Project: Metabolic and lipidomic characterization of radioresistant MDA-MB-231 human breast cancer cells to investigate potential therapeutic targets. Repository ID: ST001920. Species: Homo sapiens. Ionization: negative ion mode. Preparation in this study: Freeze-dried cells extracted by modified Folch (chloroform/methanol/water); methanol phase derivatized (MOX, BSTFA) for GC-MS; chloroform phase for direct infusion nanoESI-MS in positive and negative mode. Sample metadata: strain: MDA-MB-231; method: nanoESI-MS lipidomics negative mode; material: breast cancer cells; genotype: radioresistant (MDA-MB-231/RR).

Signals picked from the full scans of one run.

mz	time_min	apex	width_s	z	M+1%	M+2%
558.0	1.68	3.3e3	1	-	-	-
565.8	1.68	7.1e3	2	-	-	-
560.8	1.68	6.9e3	5	-	-	-
806.9	1.68	5.6e3	2	-	-	-
598.0	1.68	5.4e3	8	-	-	-
838.4	1.68	3.8e3	7	-	-	-
1064.4	1.68	3.7e3	8	-	-	-
1035.4	1.68	3.6e3	2	1	54	-
597.8	1.68	3.1e3	1	-	-	-
790.4	1.68	6.1e3	4	-	-	-
606.2	1.68	5.0e3	2	-	-	-
818.1	1.68	4.4e3	1	-	-	-
576.7	1.68	3.2e3	3	-	-	-
748.6	1.69	5.8e3	2	-	-	-
749.6	1.69	5.1e3	4	-	-	-
834.4	1.69	4.5e3	7	-	-	-
1040.6	1.69	4.1e3	2	-	-	-
1063.8	1.69	3.5e3	2	-	-	-
509.4	1.69	3.1e3	2	-	-	-
790.5	1.69	6.2e3	3	-	-	-
580.9	1.69	4.1e3	14	-	-	-
560.1	1.69	4.0e3	2	-	-	-
617.8	1.69	3.8e3	6	-	-	-
551.4	1.69	3.8e3	4	-	-	-
811.0	1.69	3.1e3	3	-	-	-
597.7	1.69	5.1e3	16	-	-	-
511.0	1.69	4.7e3	13	-	-	-
835.8	1.69	3.6e3	1	-	-	-
641.3	1.69	3.3e3	8	-	-	-
774.7	1.69	3.3e3	2	-	-	-
773.6	1.69	3.3e3	3	-	-	-
1058.6	1.69	3.1e3	1	1	75	-
567.4	1.69	6.1e3	7	-	-	-
806.5	1.69	5.4e3	6	-	-	-
578.9	1.69	4.3e3	6	-	-	-
641.4	1.69	3.3e3	8	-	-	-
832.8	1.69	3.2e3	2	-	-	-
578.8	1.69	4.5e3	5	-	-	-
631.0	1.69	4.0e3	7	-	-	-
598.4	1.69	3.9e3	4	-	-	-
569.2	1.69	3.6e3	7	-	-	-
1088.6	1.69	3.3e3	12	1	97	-
580.2	1.70	5.7e3	10	-	-	-
630.3	1.70	4.6e3	1	-	-	-
844.3	1.70	3.6e3	4	-	-	-
591.9	1.70	5.3e3	3	-	-	-
775.5	1.70	4.5e3	6	-	-	-
626.1	1.70	4.3e3	12	-	-	-
509.1	1.70	4.1e3	10	-	-	-
1086.4	1.70	3.7e3	17	-	-	-
762.6	1.70	3.3e3	7	1	69	-
606.9	1.70	7.1e3	14	-	-	-
1014.6	1.70	4.3e3	2	-	-	-
721.5	1.70	4.2e3	9	-	-	-
833.3	1.70	4.0e3	6	-	-	-
819.1	1.70	3.6e3	3	-	-	-
886.6	1.70	6.9e3	4	-	-	-
566.9	1.70	5.6e3	5	-	-	-
630.9	1.70	4.5e3	10	-	-	-
744.6	1.70	3.4e3	7	-	-	-
626.3	1.70	3.3e3	2	-	-	-
1029.5	1.70	3.1e3	6	-	-	-
644.3	1.70	3.1e3	3	-	-	-
718.7	1.71	7.4e3	2	1	73	-
630.2	1.71	4.9e3	10	-	-	-
640.0	1.71	4.7e3	9	-	-	-
613.7	1.71	4.5e3	1	-	-	-
642.1	1.71	4.3e3	6	-	-	-
792.4	1.71	3.6e3	7	-	-	-
1041.2	1.71	3.5e3	4	-	-	-
718.5	1.71	6.7e3	5	-	-	-
558.7	1.71	6.4e3	6	-	-	-
863.5	1.71	4.9e3	3	-	-	-
631.8	1.71	4.1e3	1	-	-	-
883.6	1.71	3.8e3	5	-	-	-
623.9	1.71	3.7e3	1	-	-	-
640.7	1.71	3.6e3	2	-	-	-
539.8	1.71	3.5e3	2	-	-	-
559.4	1.71	6.7e3	2	-	-	-
595.5	1.71	4.9e3	1	-	-	-
789.9	1.71	4.4e3	2	-	-	-
1041.3	1.71	3.7e3	18	-	-	-
623.2	1.71	3.6e3	8	-	-	-
746.6	1.71	3.6e3	1	-	-	-
592.1	1.71	6.9e3	7	-	-	-
818.5	1.71	6.0e3	2	-	-	-
616.9	1.71	3.9e3	1	-	-	-
861.6	1.71	3.4e3	13	-	-	-
766.3	1.71	3.3e3	4	-	-	-
533.9	1.71	3.2e3	4	-	-	-
536.3	1.71	7.1e3	8	-	-	-
595.2	1.71	7.1e3	8	-	-	-
606.1	1.71	4.3e3	3	-	-	-
550.9	1.71	3.6e3	10	-	-	-
1084.7	1.71	3.4e3	4	-	-	-
539.1	1.72	7.2e3	9	-	-	-
581.7	1.72	3.4e3	3	-	-	-
1029.7	1.72	3.1e3	1	-	-	-
1059.2	1.72	3.1e3	8	1	77	-
609.0	1.72	7.3e3	10	-	-	-
